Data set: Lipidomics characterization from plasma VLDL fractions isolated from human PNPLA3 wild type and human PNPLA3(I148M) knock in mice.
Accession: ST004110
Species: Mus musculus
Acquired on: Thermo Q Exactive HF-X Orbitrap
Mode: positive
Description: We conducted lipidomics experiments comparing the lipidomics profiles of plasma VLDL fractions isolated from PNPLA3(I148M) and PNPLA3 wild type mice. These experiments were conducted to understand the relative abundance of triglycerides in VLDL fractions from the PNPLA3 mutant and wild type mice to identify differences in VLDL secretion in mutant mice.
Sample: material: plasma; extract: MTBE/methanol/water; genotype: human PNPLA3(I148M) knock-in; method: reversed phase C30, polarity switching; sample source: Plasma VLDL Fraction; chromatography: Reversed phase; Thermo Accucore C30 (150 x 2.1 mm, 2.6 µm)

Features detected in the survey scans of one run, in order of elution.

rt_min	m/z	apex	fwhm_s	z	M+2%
25.29	204.1241	2.3e5	21	-	-
25.29	425.2872	2.0e5	101	-	-
25.29	283.0700	2.0e5	4	-	-
25.29	251.1252	1.9e5	28	-	-
25.31	263.1250	3.9e5	278	-	-
25.31	276.1567	3.2e5	11	-	-
25.31	309.2279	3.1e5	86	-	-
25.31	457.2772	2.9e5	12	-	-
25.31	281.1595	2.8e5	65	-	-
25.31	369.2977	2.5e5	80	-	-
25.31	343.2242	2.5e5	87	-	-
25.31	257.1142	2.3e5	7	-	-
25.31	316.1727	2.2e5	6	-	-
25.31	429.3189	1.9e5	4	-	-
25.31	230.1014	1.9e5	4	-	-
25.32	224.1758	3.8e5	211	-	-
25.32	267.1565	3.4e5	16	-	-
25.32	255.1449	3.4e5	13	-	-
25.32	243.0913	3.0e5	8	-	-
25.32	249.1335	3.0e5	11	-	-
25.32	305.1572	2.7e5	11	-	-
25.32	395.2401	2.7e5	7	-	-
25.32	271.1764	2.6e5	37	-	-
25.32	307.2129	2.5e5	19	-	-
25.32	248.1868	2.4e5	142	-	-
25.32	291.2539	2.3e5	11	-	-
25.32	413.3235	2.1e5	6	-	-
25.32	257.0703	2.1e5	6	-	-
25.32	212.1757	2.1e5	11	-	-
25.32	208.1446	1.7e5	15	-	-
25.34	210.1603	3.7e5	12	-	-
25.34	274.1509	3.6e5	8	-	-
25.34	282.1174	3.5e5	57	-	-
25.34	330.1880	2.7e5	4	-	-
25.34	241.0696	2.6e5	145	-	-
25.34	242.1248	2.4e5	10	-	-
25.34	263.2230	2.4e5	12	-	-
25.34	343.2341	1.9e5	5	-	-
25.35	219.1606	3.9e5	11	-	-
25.35	231.1351	3.4e5	19	-	-
25.35	296.1331	3.1e5	10	-	-
25.35	387.2107	2.7e5	5	-	-
25.35	297.1920	2.7e5	10	-	-
25.35	285.1554	2.4e5	8	-	-
25.35	392.9940	2.4e5	6	-	-
25.35	322.1620	2.3e5	8	-	-
25.35	311.2077	2.2e5	14	-	-
25.35	252.1086	1.9e5	15	-	-
25.35	320.1464	1.8e5	6	-	-
25.37	267.1440	3.9e5	12	-	-
25.37	357.1882	3.9e5	7	-	-
25.37	354.1873	3.8e5	8	-	-
25.37	266.1974	3.6e5	16	-	-
25.37	352.2088	3.6e5	10	-	-
25.37	336.1773	3.6e5	5	-	-
25.37	381.2243	3.5e5	5	-	-
25.37	335.1821	3.5e5	10	-	-
25.37	399.2103	3.5e5	5	-	-
25.37	262.1294	3.4e5	5	-	-
25.37	276.1453	3.4e5	5	-	-
25.37	261.1710	3.3e5	11	-	-
25.37	277.1657	3.3e5	7	-	-
25.37	249.2073	3.1e5	15	-	-
25.37	218.1262	3.0e5	4	-	-
25.37	308.1827	2.9e5	10	-	-
25.37	233.1397	2.9e5	12	-	-
25.37	266.1236	2.9e5	12	-	-
25.37	393.1992	2.8e5	7	-	-
25.37	307.1763	2.7e5	8	-	-
25.37	296.1714	2.7e5	9	-	-
25.37	384.1988	2.7e5	6	-	-
25.37	256.1403	2.6e5	7	-	-
25.37	347.2187	2.6e5	11	-	-
25.37	324.1775	2.6e5	14	-	-
25.37	349.1977	2.4e5	15	-	-
25.37	377.2291	2.3e5	7	-	-
25.37	303.2541	2.2e5	17	-	-
25.37	280.1389	2.1e5	8	-	-
25.37	363.2501	2.1e5	15	-	-
25.37	320.1828	2.1e5	12	-	-
25.37	383.2154	2.0e5	11	-	-
25.37	264.1451	1.9e5	6	-	-
25.37	358.1832	1.6e5	6	-	-
25.37	365.2659	1.6e5	16	-	-
25.37	257.0906	1.6e5	16	-	-
25.38	395.2152	3.9e5	7	-	-
25.38	411.2099	3.9e5	9	-	-
25.38	382.1829	3.8e5	4	-	-
25.38	349.2096	3.6e5	8	-	-
25.38	228.1456	3.6e5	31	-	-
25.38	266.1610	3.5e5	8	-	-
25.38	401.2260	3.4e5	6	-	-
25.38	338.1932	3.4e5	7	-	-
25.38	403.3178	3.2e5	12	-	-
25.38	377.2044	3.1e5	6	-	-
25.38	437.2251	3.1e5	5	-	-
25.38	305.1972	3.1e5	8	-	-
25.38	212.1143	3.0e5	6	-	-
25.38	451.2035	3.0e5	3	-	-
25.38	335.1442	3.0e5	6	-	-
25.38	278.1974	2.9e5	11	-	-
25.38	369.2245	2.9e5	9	-	-
25.38	213.2072	2.9e5	12	-	-
25.38	283.1511	2.9e5	6	-	-
25.38	295.1510	2.8e5	16	-	-
25.38	359.2917	2.8e5	4	-	-
25.38	291.1813	2.8e5	11	-	-
25.38	342.1878	2.8e5	7	-	-
25.38	241.1295	2.7e5	150	-	-
25.38	250.1662	2.7e5	18	-	-
25.38	309.2395	2.7e5	16	-	-
25.38	439.2411	2.7e5	7	-	-
25.38	242.9255	2.6e5	4	-	-
25.38	281.2081	2.6e5	21	-	-
25.38	372.1990	2.5e5	4	-	-
25.38	264.1816	2.5e5	17	-	-
25.38	265.1408	2.5e5	16	-	-
25.38	294.1923	2.5e5	10	-	-
25.38	407.2150	2.5e5	4	-	-
25.38	247.1917	2.5e5	9	-	-
25.38	232.1401	2.5e5	5	-	-
25.38	289.2385	2.4e5	13	-	-
25.38	459.2311	2.4e5	3	-	-
25.38	232.1549	2.4e5	15	-	-
25.38	348.1775	2.3e5	8	-	-
25.38	381.2608	2.2e5	20	-	-
25.38	292.2129	2.1e5	12	-	-
25.38	264.2182	2.0e5	12	-	-
25.38	309.2645	2.0e5	5	-	-
25.38	373.3073	1.9e5	14	-	-
25.38	276.1817	1.8e5	11	-	-
25.38	427.2045	1.7e5	8	-	-
25.39	331.2239	3.9e5	12	-	-
25.39	291.1926	3.9e5	14	-	-
25.39	250.1296	3.5e5	9	-	-
25.39	291.1558	3.5e5	14	-	-
25.39	280.0967	3.4e5	22	-	-
25.39	333.1659	3.4e5	4	-	-
25.39	340.1719	3.4e5	6	-	-
25.39	263.1615	3.3e5	9	-	-
25.39	333.2032	3.3e5	12	-	-
25.39	289.1160	3.2e5	17	-	-
25.39	263.1493	3.1e5	38	-	-
25.39	230.1863	3.1e5	10	-	-
25.39	277.1770	3.0e5	9	-	-
25.39	293.1972	3.0e5	16	-	-
25.39	204.9571	2.7e5	4	-	-
25.39	469.2517	2.7e5	5	-	-
25.39	285.1920	2.6e5	19	-	-
25.39	366.2247	2.6e5	7	-	-
25.39	317.1936	2.6e5	13	-	-
25.39	387.3229	2.5e5	13	-	-
25.39	201.1711	2.5e5	19	-	-
25.39	423.2092	2.3e5	4	-	-
25.39	303.1928	2.3e5	6	-	-
25.39	302.2337	2.2e5	7	-	-
25.39	396.1986	2.2e5	5	-	-
25.39	397.2309	2.2e5	6	-	-
25.39	417.3333	2.2e5	10	-	-
25.39	370.1830	2.1e5	4	-	-
25.39	317.2084	2.1e5	15	-	-
25.39	280.2131	2.0e5	11	-	-
25.39	391.2198	1.8e5	4	-	-
25.39	421.2307	1.8e5	9	-	-
25.39	289.1405	1.6e5	6	-	-
25.41	242.1725	3.9e5	9	-	-
25.41	319.1877	3.4e5	12	-	-
25.41	232.1205	3.3e5	9	-	-
25.41	305.1718	3.0e5	15	-	-
25.41	233.1760	2.9e5	12	-	-
25.41	412.3182	2.8e5	11	-	-
25.41	322.1982	2.6e5	9	-	-
25.41	365.2293	2.6e5	14	-	-
25.41	366.1883	2.5e5	5	-	-
25.41	265.1322	2.5e5	4	-	-
25.41	340.2088	2.3e5	9	-	-
25.41	238.1297	2.3e5	14	-	-
25.41	363.1542	1.9e5	12	-	-
25.42	273.0855	2.9e5	9	-	-
25.42	205.0749	2.7e5	11	-	-
25.42	355.2451	1.9e5	17	-	-
25.42	269.0646	1.7e5	11	-	-
25.44	251.1614	2.8e5	15	-	-
25.44	325.2344	2.6e5	21	-	-
25.44	217.1659	2.0e5	22	-	-
25.45	305.2083	3.3e5	13	-	-
25.45	277.2023	3.2e5	17	-	-
25.45	240.1821	3.0e5	30	-	-
25.45	268.2129	2.0e5	9	-	-
25.45	336.2141	1.7e5	6	-	-
25.45	317.2446	1.6e5	12	-	-
25.45	247.1765	1.6e5	16	-	-
25.45	291.1673	1.5e5	9	-	-
25.45	296.2077	1.5e5	17	-	-
25.45	219.1451	1.4e5	17	-	-
25.45	298.1870	1.1e5	5	-	-
25.47	234.1348	3.2e5	13	-	-
25.47	321.2396	3.1e5	18	-	-
25.47	273.1921	2.9e5	24	-	-
25.47	271.2127	2.3e5	11	-	-
25.47	220.1556	2.2e5	9	-	-
25.47	202.1915	2.1e5	13	-	-
25.47	289.2021	1.8e5	14	-	-
25.47	288.2180	1.5e5	8	-	-
25.47	204.0881	1.5e5	14	-	-
25.47	319.1725	1.4e5	13	-	-
25.47	220.1193	1.2e5	8	-	-
25.47	222.1794	1.2e5	14	-	-
25.47	310.1985	1.1e5	19	-	-
25.48	299.2078	2.1e5	12	-	-
25.48	333.2146	1.9e5	8	-	-
25.48	305.2336	1.4e5	12	-	-
25.48	306.1673	1.2e5	4	-	-
25.50	216.1456	2.4e5	31	-	-
25.50	321.1781	2.4e5	14	-	-
25.50	243.0913	1.4e5	23	-	-
25.50	294.2283	1.3e5	10	-	-
25.50	274.1409	1.2e5	6	-	-
25.50	312.2137	1.2e5	9	-	-
25.51	349.2710	3.0e5	15	-	-
25.51	401.3022	1.7e5	17	-	-
25.51	231.1816	1.6e5	14	-	-
25.51	384.2868	1.4e5	11	-	-
25.51	275.1863	1.3e5	16	-	-
25.51	349.1728	1.3e5	16	-	-
25.51	268.2212	1.1e5	14	-	-
25.51	347.1939	1.1e5	14	-	-
25.51	283.1508	9.4e4	19	-	-
25.53	259.1875	3.7e5	13	-	-
25.53	275.1614	3.3e5	31	-	-
25.53	360.1581	2.0e5	10	-	-
25.54	291.2178	2.2e5	22	-	-
25.54	225.1956	1.5e5	23	-	-
25.54	208.1554	1.1e5	23	-	-
25.54	208.1445	1.1e5	19	-	-
25.54	248.1241	9.5e4	13	-	-
25.56	225.1815	3.5e5	17	-	-
25.57	225.1097	1.6e5	14	-	-
25.57	336.2587	1.5e5	13	-	-
25.59	314.1931	1.9e5	16	-	-
25.59	252.2264	1.3e5	19	-	-
25.59	385.2308	1.2e5	12	-	-
25.59	223.1305	1.1e5	20	-	-
25.59	256.0868	1.0e5	15	-	-
25.61	359.2154	1.4e5	19	-	-
25.61	274.1659	1.4e5	22	-	-
25.61	313.1619	1.0e5	20	-	-
25.61	312.1778	1.0e5	12	-	-
25.62	214.1664	1.8e5	21	-	-
25.62	383.2514	1.3e5	12	-	-
25.62	296.1830	1.2e5	18	-	-
25.64	225.1579	3.9e5	16	-	-
25.64	288.1777	3.5e5	16	-	-
25.64	294.1671	2.5e5	17	-	-
25.64	230.1613	1.8e5	21	-	-
25.64	301.1980	1.6e5	24	-	-
25.64	259.1765	1.4e5	18	-	-
25.64	260.1835	1.3e5	20	-	-
25.64	272.1837	1.3e5	17	-	-
25.65	246.1694	1.0e5	12	-	-
25.67	285.2033	1.9e5	24	-	-
25.68	302.1933	2.6e5	20	-	-
25.68	261.1668	1.5e5	9	-	-
25.68	228.1900	1.4e5	24	-	-
25.68	225.0551	1.1e5	27	-	-
25.69	242.1612	3.2e5	38	-	-
25.69	367.2204	1.3e5	12	-	-
25.69	244.0857	1.2e5	18	-	-
25.69	220.9347	1.0e5	61	-	-
25.71	316.0017	2.0e5	26	-	-
25.71	231.1565	1.0e5	12	-	-
25.74	225.2324	9.6e4	9	-	-
25.75	214.0499	1.1e5	25	-	-
25.77	296.9707	2.3e5	32	-	-
25.77	220.0696	1.6e5	14	-	-
25.79	351.1284	2.4e5	22	-	-
25.79	294.1110	1.8e5	23	-	-
25.79	228.0735	1.8e5	23	-	-
25.79	399.2444	1.5e5	14	-	-
25.79	248.1617	1.3e5	21	-	-
25.79	226.0499	1.3e5	35	-	-
25.79	212.1139	1.2e5	22	-	-
25.79	250.1038	1.1e5	18	-	-
25.80	218.0715	2.7e5	18	-	-
25.80	247.0497	1.6e5	28	-	-
25.82	248.1058	2.1e5	22	-	-
25.82	245.0812	1.1e5	31	-	-
25.83	376.1644	1.0e5	18	-	-
25.85	209.0428	1.2e5	27	-	-
25.86	353.1240	9.6e4	20	-	-
25.91	323.9315	1.5e5	31	-	-
25.98	225.0655	2.2e5	45	-	-
26.01	228.0076	3.1e5	4	-	-
26.01	256.0868	2.4e5	4	-	-
26.01	201.0083	2.2e5	4	-	-
26.01	243.0195	2.1e5	4	-	-
26.01	223.9886	2.0e5	6	-	-
26.01	223.0150	1.1e5	4	-	-
26.80	417.1755	1.1e5	64	-	-
